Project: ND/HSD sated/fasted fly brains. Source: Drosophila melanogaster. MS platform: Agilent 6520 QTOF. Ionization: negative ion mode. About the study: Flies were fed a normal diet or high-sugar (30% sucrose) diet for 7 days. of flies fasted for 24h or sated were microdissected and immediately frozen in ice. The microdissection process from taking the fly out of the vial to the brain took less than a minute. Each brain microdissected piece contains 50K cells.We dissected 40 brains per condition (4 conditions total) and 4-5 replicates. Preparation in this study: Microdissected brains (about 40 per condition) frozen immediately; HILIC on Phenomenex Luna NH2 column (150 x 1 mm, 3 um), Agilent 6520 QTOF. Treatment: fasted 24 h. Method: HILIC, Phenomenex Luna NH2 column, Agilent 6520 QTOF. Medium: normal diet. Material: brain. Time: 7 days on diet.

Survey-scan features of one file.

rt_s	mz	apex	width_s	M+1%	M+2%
95	651.603	5.5e3	10	-	-
98	652.605	3.1e3	11	-	-
99	697.295	1.8e4	11	37	-
99	623.572	8.1e3	10	-	-
99	624.565	8.0e3	10	35	-
99	595.539	3.8e3	10	-	-
99	596.533	3.6e3	10	-	-
99	447.132	2.4e3	12	32	-
100	313.078	4.2e3	12	-	-
100	423.326	2.9e3	8	37	-
101	564.541	1.2e4	7	42	20
101	563.551	9.8e3	7	-	-
101	536.510	6.2e3	8	29	21
101	591.583	5.5e3	8	-	-
101	535.519	4.8e3	7	-	-
101	580.337	3.8e3	9	-	-
101	592.580	3.6e3	9	29	-
102	336.327	1.5e4	7	26	-
102	564.343	4.4e3	11	48	16
102	366.336	2.6e3	8	41	-
103	280.265	2.4e5	7	19	-
103	600.517	1.2e4	8	57	43
103	283.269	7.8e3	7	-	-
103	205.160	4.8e3	8	15	-
103	426.358	3.9e3	10	-	-
104	278.249	3.1e4	8	25	-
104	282.277	1.4e4	8	-	-
104	599.527	9.9e3	9	-	-
104	300.270	7.0e3	8	24	-
104	671.267	6.9e3	8	39	44
104	572.486	5.9e3	9	-	-
104	417.321	5.8e3	9	31	-
104	627.558	5.5e3	14	57	-
104	186.113	5.3e3	7	-	-
104	393.276	3.2e3	6	-	-
104	574.487	2.9e3	9	41	18
104	413.290	2.7e3	7	-	-
104	402.316	2.4e3	6	-	-
105	571.495	4.9e3	9	-	-
105	372.280	3.7e3	5	-	-
